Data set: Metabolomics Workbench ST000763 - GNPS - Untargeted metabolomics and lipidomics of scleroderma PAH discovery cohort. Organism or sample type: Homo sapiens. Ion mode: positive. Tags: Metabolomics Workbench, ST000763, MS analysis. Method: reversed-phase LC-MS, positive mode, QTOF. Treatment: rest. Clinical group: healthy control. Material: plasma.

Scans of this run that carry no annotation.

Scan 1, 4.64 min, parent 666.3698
strong (>30%): 621.3101 666.3669
medium (5-30%): 509.1858 565.2467
weak (<5%): 223.0510 271.2061 279.1151 335.1756 433.1532 453.1233

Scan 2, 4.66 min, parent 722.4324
strong (>30%): 102.1286 621.3097 722.4260
medium (5-30%): 509.1844
weak (<5%): 60.0829 101.1081 279.1137 335.1775 433.1541 453.1204 565.2468 720.1249

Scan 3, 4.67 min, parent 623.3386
strong (>30%): 510.1898 511.1924 567.2550
medium (5-30%): 223.0522 224.0559 225.0579 271.2058 272.2104 273.2133 279.1154 280.1181 281.1217 335.1781 336.1808 337.1839 453.1222 454.1265 455.1292 509.1850 566.2512
weak (<5%): 215.1434 216.1473 241.0612 398.0635 399.0670 434.1588 435.1643 621.3267

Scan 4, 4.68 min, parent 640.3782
strong (>30%): 567.2547 623.3164
medium (5-30%): 336.1814 454.1269 455.1306 510.1896 511.1919 566.2515 622.3159
weak (<5%): 215.1424 216.1469 223.0528 224.0555 225.0574 271.2062 272.2097 273.2130 279.1153 280.1187 281.1220 335.1788 337.1846 398.0657 399.0680 453.1234 509.1862 621.3285

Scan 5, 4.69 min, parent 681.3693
strong (>30%): 509.1853 565.2485 621.3095
medium (5-30%): 223.0520 271.2065 279.1152 335.1782 453.1229 681.3734
weak (<5%): 213.1632 215.1431 241.1957 243.1747 297.1257 397.0611 619.3295 622.3187

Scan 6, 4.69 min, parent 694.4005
strong (>30%): 694.4007
medium (5-30%): 74.0986 579.5319 621.3087
weak (<5%): 184.0731 509.1862 565.2485 692.1804

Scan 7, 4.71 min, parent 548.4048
strong (>30%): 548.4080
medium (5-30%): 376.3956 394.4059 530.3931
weak (<5%): 119.0847 133.0608 155.0129 173.0223 474.3715 513.4224 531.2737

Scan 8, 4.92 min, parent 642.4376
strong (>30%): 625.4092 642.4334
medium (5-30%): 105.0704 385.2987 505.3528
weak (<5%): 129.0546 503.3363 519.3359 607.3986 625.3309

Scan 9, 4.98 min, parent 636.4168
strong (>30%): 619.2941 636.4182
medium (5-30%): 88.1111 563.2244
weak (<5%): 145.0654 183.1167 225.0238 225.0398 253.1992 257.1740 257.1898 281.0925 281.1311 303.1505 421.1019 507.1771 563.2533 580.2606

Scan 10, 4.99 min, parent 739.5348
strong (>30%): 739.5314
medium (5-30%): 556.4705 616.3981 680.4586 697.5298
weak (<5%): 88.1128 184.0731 185.0812 313.2772 413.2893 458.2274 498.4988 514.4623 514.4850 515.4558 616.4343 638.4465 638.4722 679.3306 681.5471 698.5320 699.5455 708.4796 713.4868 719.5084 737.2250

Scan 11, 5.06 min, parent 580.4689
strong (>30%): 580.4739
medium (5-30%): 527.4858 545.4955
weak (<5%): 104.1092 183.1392 184.0759 263.2317 413.3031 429.3084 433.3653 433.4035 447.4221 563.4944

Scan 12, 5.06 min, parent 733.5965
strong (>30%): 675.5433
medium (5-30%): 184.0733 733.5946
weak (<5%): 657.5343

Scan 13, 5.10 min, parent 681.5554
strong (>30%): 681.5510
medium (5-30%): 498.4850 621.3124 622.4783
weak (<5%): 59.0627 184.0725 185.0821 279.1193 468.4798 474.4715 492.4971 509.1892 565.2438 608.3916 621.4340 622.3193 664.4649

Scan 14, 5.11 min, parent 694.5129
strong (>30%): 579.5353 694.5222
weak (<5%): 74.0979 253.2559 280.2609 407.2623 474.4680 492.4762 664.9722

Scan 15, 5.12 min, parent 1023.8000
strong (>30%): 519.4969 1005.6573
medium (5-30%): 500.4945 518.4904 519.5192 536.5138 537.5037 633.4720 633.5057 681.4077 681.5451 697.4915 697.5266 698.5404 843.5939 899.4869 961.5801 1006.4786
weak (<5%): 262.2467 263.2570 501.4613 501.4818 518.5195 519.5358 537.5651 675.5714 697.5446 856.5431

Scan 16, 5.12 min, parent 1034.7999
strong (>30%): 413.2660 643.3003 644.2971 697.5246
medium (5-30%): 414.2693 638.4423 643.2733 698.5297 723.5264 930.4789 1034.8124
weak (<5%): 157.1214

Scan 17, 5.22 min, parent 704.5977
strong (>30%): 184.0740 185.0767 186.0785
medium (5-30%): 187.0813
weak (<5%): 125.0005 686.5564 701.5704 702.3394

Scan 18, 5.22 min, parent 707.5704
strong (>30%): 707.5656
medium (5-30%): 524.5010 648.4940
weak (<5%): 184.0732 494.4854 500.4864 518.4899 518.5154 646.4297 705.3125

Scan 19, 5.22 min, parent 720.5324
strong (>30%): 720.5347
medium (5-30%): 500.4835 518.4962 691.0012
weak (<5%): 184.0733 185.0758 262.2545 280.2630 461.7891 519.4880 621.3378 654.4246 680.4267 691.4981 718.2502

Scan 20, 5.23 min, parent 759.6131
strong (>30%): 701.5598
medium (5-30%): 184.0733 759.6110
weak (<5%): 683.5497

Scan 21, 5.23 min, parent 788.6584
strong (>30%): 701.5587
medium (5-30%): 184.0732

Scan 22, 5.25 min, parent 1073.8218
strong (>30%): 723.5418 1073.8156
medium (5-30%): 664.4650 724.5407
weak (<5%): 540.4752

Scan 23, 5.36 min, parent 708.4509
strong (>30%): 88.1131 621.3471
medium (5-30%): 184.0730 525.5028 649.5043
weak (<5%): 567.4376 593.5124 706.1680

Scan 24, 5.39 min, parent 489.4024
strong (>30%): 489.4034
medium (5-30%): 59.0628 472.3314
weak (<5%): 317.1126 360.2053 429.3635 431.3504 472.3431 487.8549

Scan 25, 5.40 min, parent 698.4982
strong (>30%): 698.5022
medium (5-30%): 119.0857 385.2932 639.4551 653.4352
weak (<5%): 184.0683 413.3069 413.3313 519.3414 533.4006 653.4804 681.4348 689.5851

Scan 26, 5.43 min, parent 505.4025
strong (>30%): 59.0634 505.4038
medium (5-30%): 470.3579
weak (<5%): 115.0963 422.1974 470.3785

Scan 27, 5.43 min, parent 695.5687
strong (>30%): 695.5684
medium (5-30%): 512.4988 580.5354 636.4927
weak (<5%): 86.0968 433.1457 482.4823 482.5014 488.4678 488.5024 506.5037 579.5385 693.3615

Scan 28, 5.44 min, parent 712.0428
strong (>30%): 528.4733 529.4807 652.4675 653.4673
medium (5-30%): 712.0423
weak (<5%): 86.0965 146.9806 506.4904 695.5510 709.2841

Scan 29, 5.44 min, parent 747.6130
strong (>30%): 689.5600
medium (5-30%): 184.0725 747.6081

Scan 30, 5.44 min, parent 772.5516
strong (>30%): 772.5491
medium (5-30%): 184.0728 712.5461
weak (<5%): 529.4724 653.4668 711.5308 713.4495 741.5480 749.5549

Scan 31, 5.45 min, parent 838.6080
strong (>30%): 780.5547
medium (5-30%): 184.0730 838.6077
weak (<5%): 753.5327

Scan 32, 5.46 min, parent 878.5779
strong (>30%): 601.5200 878.5686
medium (5-30%): 184.0729 861.5502

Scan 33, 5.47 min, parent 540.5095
strong (>30%): 540.5143
medium (5-30%): 59.0632 265.1652 327.2023 505.4642 522.3898 523.3936 523.4291 523.4503
weak (<5%): 133.0844 327.1870

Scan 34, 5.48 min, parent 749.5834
strong (>30%): 566.4923 690.4852
medium (5-30%): 184.0720
weak (<5%): 502.3333

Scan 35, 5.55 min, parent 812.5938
strong (>30%): 754.5342
medium (5-30%): 184.0731 627.5220 752.5123
weak (<5%): 626.5221 693.4432 753.4802 794.6014 795.5426

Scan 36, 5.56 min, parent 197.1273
strong (>30%): 113.0352 197.1279
medium (5-30%): 84.0792 114.0903 114.9500 138.1104 141.0906 152.9276 155.0779 155.0838 155.1083
weak (<5%): 68.0556 72.0469 154.9141 155.1171

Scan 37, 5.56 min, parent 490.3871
strong (>30%): 100.1129
medium (5-30%): 55.0561 83.0842 88.1142 165.0907
weak (<5%): 177.0853 205.1218 262.2498 280.2606 430.3968 445.3658 488.8315

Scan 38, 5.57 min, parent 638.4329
strong (>30%): 621.3100 638.4340
medium (5-30%): 88.1133 509.1855 565.2490
weak (<5%): 223.0511 279.1131 335.1776 453.1254 636.3879

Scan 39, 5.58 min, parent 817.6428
strong (>30%): 730.5375
medium (5-30%): 184.0728
weak (<5%): 759.5671 806.5099 817.6485

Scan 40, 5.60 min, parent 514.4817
strong (>30%): 88.1133 514.4844
medium (5-30%): 240.9569 479.4685 497.4392

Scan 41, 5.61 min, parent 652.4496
strong (>30%): 635.3627 652.4481
medium (5-30%): 102.1291
weak (<5%): 60.0826 101.1062 569.2100

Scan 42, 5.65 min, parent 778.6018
strong (>30%): 595.4709 719.4633
medium (5-30%): 146.9821 573.4887
weak (<5%): 776.0501

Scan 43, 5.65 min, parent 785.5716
strong (>30%): 219.1748 785.5764
medium (5-30%): 184.0740 220.1777 725.5573
weak (<5%): 185.0744 186.0779 203.1447 310.3113 502.3341 542.4891 602.4723 644.4750 666.4849 727.5648 727.5954 727.6108 729.4307 756.5283 756.5626 767.5629 768.4706 778.5070 778.5314 780.5568 781.5607

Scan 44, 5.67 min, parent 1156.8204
strong (>30%): 756.5559 778.5355 779.5402 1156.8151
medium (5-30%): 719.4677 725.5616 757.5601 802.5422
weak (<5%): 184.0730 595.4814 666.4879 703.5804 704.5597 719.4991 720.4719 726.5527 726.5772 727.5507 765.0416 770.5829 780.5306 780.5554 801.5451 803.5452 804.5487 826.5609 831.5886 1125.8063

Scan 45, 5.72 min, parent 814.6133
strong (>30%): 756.5538
medium (5-30%): 184.0731
weak (<5%): 631.4683 755.4627 780.5549 781.5570

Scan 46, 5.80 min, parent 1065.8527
strong (>30%): 703.5757 725.5563
medium (5-30%): 184.0731 666.4823 704.5790 1065.8475
weak (<5%): 542.4865 542.5104 667.4853 726.5504 726.5745 780.5642 886.6265

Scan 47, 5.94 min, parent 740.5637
strong (>30%): 184.0736 599.5036
weak (<5%): 557.5115 597.4849 681.5007 729.5899

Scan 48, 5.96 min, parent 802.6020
strong (>30%): 184.0726 219.1747 619.4680 743.4586 744.5549
medium (5-30%): 220.1780 597.4847 785.5334
weak (<5%): 146.9817

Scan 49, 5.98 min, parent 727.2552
strong (>30%): 544.5056 668.4963
weak (<5%): 146.9820 522.5140 586.4937

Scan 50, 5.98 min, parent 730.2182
strong (>30%): 184.0736
medium (5-30%): 185.0767
weak (<5%): 124.9992 712.5812 727.5777

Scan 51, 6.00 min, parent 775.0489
strong (>30%): 775.0539
medium (5-30%): 478.3351 623.5134
weak (<5%): 184.0680 184.0795 522.5103 550.3232 624.5176 646.9095 646.9526 684.4667 772.5757
